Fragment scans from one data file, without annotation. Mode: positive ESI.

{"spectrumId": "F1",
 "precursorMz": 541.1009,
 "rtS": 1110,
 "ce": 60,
 "peak_mz": [210.9688, 225.9925, 240.9794, 244.0031, 253.9878, 254.9951, 256.0034, 258.9901, 271.9978, 273.0056, 274.0132, 276.0448, 278.0237, 289.0159, 304.0391, 306.0550, 322.0495, 350.0451],
 "RelativeIntensity": [0.09, 0.24, 0.21, 0.08, 0.24, 1.00, 0.31, 0.13, 0.10, 0.23, 0.09, 0.08, 0.09, 0.13, 0.21, 0.14, 0.10, 0.10]}

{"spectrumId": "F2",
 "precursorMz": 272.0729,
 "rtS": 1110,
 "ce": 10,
 "peak_mz": [149.0805, 150.0913, 161.8011, 166.9778, 184.9036, 186.1423, 230.8896, 231.0693, 248.8847, 248.9005, 249.0449, 249.0797, 253.1307, 254.1385, 257.2065, 266.9105, 272.0746],
 "RelativeIntensity": [0.14, 0.32, 0.15, 0.13, 0.15, 0.14, 0.46, 0.17, 0.14, 1.00, 0.18, 0.49, 0.16, 0.17, 0.13, 0.19, 0.23]}

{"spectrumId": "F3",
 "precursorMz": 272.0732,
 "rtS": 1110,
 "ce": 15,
 "peak_mz": [58.0827, 62.0600, 159.1311, 168.9799, 178.2259, 179.1061, 192.9102, 202.1454, 220.9049, 226.1809, 230.8901, 238.9162, 248.8792, 248.9005, 249.0797, 257.9000, 257.9850, 266.9110],
 "RelativeIntensity": [0.04, 0.11, 0.06, 0.06, 0.21, 0.07, 0.06, 0.06, 0.07, 0.06, 0.61, 0.07, 0.12, 1.00, 0.34, 0.04, 0.07, 0.24]}

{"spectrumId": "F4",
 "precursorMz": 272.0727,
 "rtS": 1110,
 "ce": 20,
 "peak_mz": [50.9729, 62.0600, 84.9597, 98.1241, 104.0502, 220.9052, 226.1805, 230.8698, 230.8902, 238.9158, 248.8813, 248.9001, 249.0797, 251.2521, 256.9857, 260.9262, 266.8720, 266.9109],
 "RelativeIntensity": [0.07, 0.13, 0.08, 0.07, 0.06, 0.30, 0.08, 0.07, 0.32, 0.09, 0.24, 1.00, 0.17, 0.06, 0.07, 0.06, 0.08, 0.18]}

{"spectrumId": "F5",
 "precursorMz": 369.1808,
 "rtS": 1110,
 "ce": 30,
 "peak_mz": [176.9858, 191.0009, 193.1200, 199.0212, 214.9175, 217.0318, 232.9277, 258.9902, 310.0518, 313.0381, 323.0585, 325.0755, 327.0529, 327.0779, 327.1476, 328.1078, 354.0426, 369.1808],
 "RelativeIntensity": [0.03, 0.05, 0.39, 0.11, 0.03, 0.14, 0.05, 0.05, 0.06, 0.04, 0.04, 0.05, 0.03, 0.04, 0.06, 0.03, 0.07, 1.00]}

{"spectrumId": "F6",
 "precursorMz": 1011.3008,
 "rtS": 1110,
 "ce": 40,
 "peak_mz": [270.2159, 277.7741, 280.8537, 308.0920, 334.0727, 335.0808, 349.0959, 352.0829, 367.1063, 385.1162, 390.1234, 577.8550, 590.9561, 629.7805, 721.4543, 817.3055, 902.6397, 943.1580],
 "RelativeIntensity": [0.03, 0.03, 0.03, 0.04, 0.13, 0.03, 1.00, 0.29, 0.83, 0.06, 0.03, 0.03, 0.03, 0.03, 0.03, 0.03, 0.03, 0.03]}

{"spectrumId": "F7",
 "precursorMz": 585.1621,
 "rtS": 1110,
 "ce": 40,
 "peak_mz": [80.8883, 88.9298, 127.9915, 183.0331, 184.9522, 257.0695, 317.0691, 334.0734, 335.0800, 347.1888, 349.0959, 352.0825, 359.1941, 367.0680, 367.1064, 368.0712, 370.0923, 385.1166],
 "RelativeIntensity": [0.03, 0.02, 0.03, 0.03, 0.02, 0.05, 0.03, 0.13, 0.04, 0.02, 1.00, 0.27, 0.02, 0.04, 0.82, 0.05, 0.03, 0.07]}

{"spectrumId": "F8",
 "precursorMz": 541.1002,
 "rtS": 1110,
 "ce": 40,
 "peak_mz": [253.0156, 253.9873, 254.9948, 256.0014, 269.0104, 271.0260, 271.9973, 273.0065, 283.0261, 304.0392, 306.0549, 319.0629, 321.0778, 322.0499, 332.0344, 350.0448, 365.0683, 368.0554],
 "RelativeIntensity": [0.15, 0.07, 0.22, 0.07, 0.06, 0.08, 0.06, 0.04, 0.14, 0.13, 0.46, 0.07, 0.14, 0.10, 0.14, 1.00, 0.82, 0.57]}

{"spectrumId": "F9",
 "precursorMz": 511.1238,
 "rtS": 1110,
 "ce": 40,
 "peak_mz": [220.0292, 235.1006, 239.0594, 247.0646, 248.0341, 249.0313, 250.0447, 267.0535, 268.0535, 275.0593, 279.0905, 293.0698, 294.0305, 297.1010, 308.0455, 317.0700, 335.0808, 336.0412],
 "RelativeIntensity": [0.08, 0.03, 0.03, 0.06, 0.03, 0.21, 0.03, 0.02, 0.05, 0.21, 0.08, 0.15, 0.03, 0.03, 0.25, 1.00, 0.21, 0.06]}

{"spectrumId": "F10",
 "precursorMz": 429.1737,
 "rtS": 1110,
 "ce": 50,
 "peak_mz": [84.9596, 85.0284, 133.1009, 145.1014, 163.0754, 189.0430, 189.0975, 191.1066, 227.0955, 227.1492, 248.0280, 253.1412, 264.0550, 271.1385, 282.0222, 307.0860, 311.1624, 369.0534],
 "RelativeIntensity": [0.04, 0.04, 0.04, 0.04, 0.04, 0.04, 0.07, 0.08, 0.06, 0.04, 0.04, 1.00, 0.04, 0.04, 0.04, 0.05, 0.04, 0.06]}

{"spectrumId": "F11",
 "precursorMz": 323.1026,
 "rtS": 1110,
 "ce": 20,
 "peak_mz": [92.9861, 113.0813, 168.1016, 178.2272, 233.0696, 235.0515, 269.1070, 276.8532, 277.0531, 277.0965, 282.3257, 287.1173, 295.1054, 307.3140],
 "RelativeIntensity": [0.02, 0.01, 0.01, 0.06, 0.07, 0.01, 0.04, 0.02, 0.03, 1.00, 0.01, 0.03, 0.01, 0.02]}

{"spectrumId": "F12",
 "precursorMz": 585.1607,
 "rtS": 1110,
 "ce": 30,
 "peak_mz": [66.0453, 74.9807, 107.9299, 124.9603, 349.0958, 352.0830, 367.0682, 367.1065, 368.0709, 373.0760, 381.1222, 385.1173, 389.7342, 390.1230, 466.5013, 488.3330, 541.1668, 562.6683],
 "RelativeIntensity": [0.02, 0.05, 0.03, 0.02, 0.72, 0.05, 0.05, 1.00, 0.16, 0.05, 0.03, 0.10, 0.02, 0.07, 0.04, 0.04, 0.04, 0.04]}

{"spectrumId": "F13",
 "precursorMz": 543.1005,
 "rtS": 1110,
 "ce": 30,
 "peak_mz": [170.9427, 178.2259, 203.0207, 256.9950, 263.1489, 307.0465, 311.0425, 321.0631, 323.0788, 325.0574, 329.2051, 352.0452, 367.0685, 367.1102, 367.1508, 417.9361, 441.1237, 496.8246],
 "RelativeIntensity": [0.02, 0.03, 0.02, 0.03, 0.02, 0.03, 0.04, 0.07, 0.09, 0.05, 0.02, 0.03, 1.00, 0.10, 0.05, 0.02, 0.03, 0.02]}

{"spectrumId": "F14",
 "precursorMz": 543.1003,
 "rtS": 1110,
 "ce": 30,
 "peak_mz": [174.9899, 189.0055, 196.9532, 214.9644, 232.9748, 256.9855, 285.0276, 307.0478, 311.0423, 321.0637, 323.0788, 325.0575, 336.0496, 339.0738, 352.0456, 367.0686, 367.1123, 441.1252],
 "RelativeIntensity": [0.03, 0.03, 0.02, 0.08, 0.03, 0.03, 0.02, 0.03, 0.04, 0.07, 0.09, 0.04, 0.02, 0.03, 0.04, 1.00, 0.03, 0.03]}

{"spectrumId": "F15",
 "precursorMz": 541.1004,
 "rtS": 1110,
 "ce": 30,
 "peak_mz": [78.0542, 178.2266, 251.1251, 253.0161, 261.1617, 271.0257, 280.1052, 285.1006, 306.0548, 319.0620, 321.0783, 333.0420, 350.0449, 351.0520, 365.0682, 368.0554, 373.6767, 383.0782],
 "RelativeIntensity": [0.02, 0.08, 0.02, 0.02, 0.02, 0.03, 0.02, 0.03, 0.04, 0.03, 0.18, 0.03, 0.23, 0.03, 1.00, 0.13, 0.02, 0.19]}

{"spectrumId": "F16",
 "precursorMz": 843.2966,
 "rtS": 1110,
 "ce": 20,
 "peak_mz": [287.1166, 385.1170, 427.1279, 445.1385, 463.1491, 491.2326],
 "RelativeIntensity": [0.02, 0.01, 0.03, 1.00, 0.17, 0.01]}

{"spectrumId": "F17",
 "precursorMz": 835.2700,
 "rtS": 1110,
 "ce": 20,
 "peak_mz": [261.0801, 347.0805, 349.0961, 357.1012, 372.1432, 377.0912, 419.1020, 429.1679, 437.1117, 445.1389, 483.2059],
 "RelativeIntensity": [0.03, 0.04, 0.02, 0.04, 0.03, 0.03, 0.03, 0.01, 0.05, 0.01, 1.00]}

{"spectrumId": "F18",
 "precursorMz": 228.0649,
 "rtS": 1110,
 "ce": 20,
 "peak_mz": [55.0543, 83.0856, 85.0286, 86.0320, 95.0857, 97.1014, 98.1047, 109.1013, 119.0856, 157.9926, 158.9881, 175.1484, 182.0041, 186.9828, 193.1588, 200.0146, 210.0874, 228.0662],
 "RelativeIntensity": [0.02, 0.03, 1.00, 0.48, 0.04, 0.04, 0.03, 0.04, 0.02, 0.02, 0.03, 0.05, 0.03, 0.04, 0.02, 0.11, 0.05, 0.02]}

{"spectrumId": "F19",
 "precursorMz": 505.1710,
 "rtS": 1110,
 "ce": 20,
 "peak_mz": [197.0811, 198.0844, 287.1172, 288.0780, 293.1387, 294.1421, 306.0878, 329.1270, 334.0154, 347.0535, 385.1173, 402.1106, 427.1283, 445.1387, 446.0989, 446.1368, 463.1493, 464.1109],
 "RelativeIntensity": [0.06, 0.04, 0.11, 0.06, 0.03, 0.11, 0.05, 0.04, 0.02, 0.01, 0.05, 0.04, 0.07, 1.00, 0.23, 0.02, 0.18, 0.28]}

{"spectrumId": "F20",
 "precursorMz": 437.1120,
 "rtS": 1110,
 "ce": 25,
 "peak_mz": [235.0997, 261.0788, 261.1101, 261.1455, 263.0583, 275.0948, 279.0897, 293.0688, 297.1004, 303.0898, 304.0933, 319.0845, 321.1004, 322.1039, 333.1006, 344.1168, 377.0904, 378.0939],
 "RelativeIntensity": [0.03, 0.02, 0.05, 0.02, 0.04, 0.03, 0.17, 0.02, 0.10, 0.95, 0.10, 0.02, 0.39, 0.04, 0.04, 0.02, 1.00, 0.12]}

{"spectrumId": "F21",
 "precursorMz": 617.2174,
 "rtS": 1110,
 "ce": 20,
 "peak_mz": [177.1277, 212.0780, 219.0598, 223.1330, 233.1012, 242.1066, 321.1178, 330.1228, 483.2060],
 "RelativeIntensity": [0.07, 0.01, 0.01, 0.01, 0.08, 1.00, 0.01, 0.05, 0.04]}

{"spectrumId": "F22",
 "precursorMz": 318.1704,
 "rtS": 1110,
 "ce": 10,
 "peak_mz": [196.1335, 318.1703],
 "RelativeIntensity": [0.02, 1.00]}

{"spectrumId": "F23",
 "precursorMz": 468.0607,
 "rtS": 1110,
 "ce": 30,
 "peak_mz": [128.9860, 139.0754, 144.9810, 158.9967, 162.9916, 186.9914, 269.0123, 287.0228, 311.0230, 315.0178, 323.0231, 329.0335, 339.0178, 341.0336, 357.0285, 367.0130, 369.0281, 385.0236],
 "RelativeIntensity": [0.10, 0.08, 0.22, 0.10, 0.17, 0.09, 0.10, 0.29, 0.34, 0.08, 0.15, 0.42, 0.81, 0.22, 1.00, 0.12, 0.08, 0.28]}

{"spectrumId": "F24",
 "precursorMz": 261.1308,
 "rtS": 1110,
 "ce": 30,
 "peak_mz": [56.9643, 81.0693, 84.9592, 95.0849, 98.9748, 116.9854, 119.0850, 129.9020, 147.9126, 157.8970, 159.1165, 165.9233, 175.9077, 193.9183, 219.8976, 237.9082, 255.9188, 261.1308],
 "RelativeIntensity": [0.02, 0.01, 0.01, 0.01, 0.01, 0.01, 0.01, 0.01, 0.01, 0.02, 0.02, 0.01, 0.04, 0.01, 0.02, 0.06, 0.01, 1.00]}

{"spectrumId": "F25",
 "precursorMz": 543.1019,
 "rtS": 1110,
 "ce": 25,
 "peak_mz": [162.1125, 214.9643, 256.9861, 321.0635, 323.0787, 365.0693, 367.0689, 367.1128, 367.1516],
 "RelativeIntensity": [0.03, 0.03, 0.04, 0.03, 0.03, 0.01, 1.00, 0.14, 0.03]}

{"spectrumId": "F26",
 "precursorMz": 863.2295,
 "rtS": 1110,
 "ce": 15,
 "peak_mz": [275.0595, 293.0700, 317.0702, 335.0812, 391.0707, 433.0812, 451.0920],
 "RelativeIntensity": [0.04, 0.02, 0.30, 0.05, 0.99, 0.26, 1.00]}

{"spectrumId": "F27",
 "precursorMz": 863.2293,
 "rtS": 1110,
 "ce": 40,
 "peak_mz": [247.0645, 275.0596, 289.0747, 293.0702, 307.0861, 317.0702, 333.0644, 335.0808],
 "RelativeIntensity": [0.04, 0.22, 0.02, 0.18, 0.01, 1.00, 0.01, 0.23]}

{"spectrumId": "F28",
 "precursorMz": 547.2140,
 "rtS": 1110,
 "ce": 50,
 "peak_mz": [61.0398, 81.0699, 85.0647, 127.0754, 151.0753, 153.0548, 154.0627, 169.0860, 180.1021, 197.0809, 261.1121, 356.0541, 374.0650, 389.0892],
 "RelativeIntensity": [0.08, 0.02, 0.02, 0.02, 0.05, 0.12, 0.03, 0.05, 0.03, 1.00, 0.03, 0.19, 0.18, 0.02]}

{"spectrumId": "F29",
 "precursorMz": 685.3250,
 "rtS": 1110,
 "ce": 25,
 "peak_mz": [103.0378, 627.3196, 685.3247],
 "RelativeIntensity": [0.02, 0.02, 1.00]}

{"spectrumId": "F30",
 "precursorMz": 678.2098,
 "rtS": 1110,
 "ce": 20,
 "peak_mz": [235.0630, 236.0601, 253.0724, 254.0713, 279.0525, 280.0499, 281.0632, 322.0612, 354.0496, 366.0507, 391.0526, 391.1160, 396.0609, 400.0593, 438.0708, 456.0820, 502.1774],
 "RelativeIntensity": [0.09, 0.16, 0.04, 0.09, 0.18, 1.00, 0.07, 0.04, 0.02, 0.02, 0.05, 0.07, 0.03, 0.03, 0.03, 0.08, 0.16]}

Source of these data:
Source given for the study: Homo sapiens
Study: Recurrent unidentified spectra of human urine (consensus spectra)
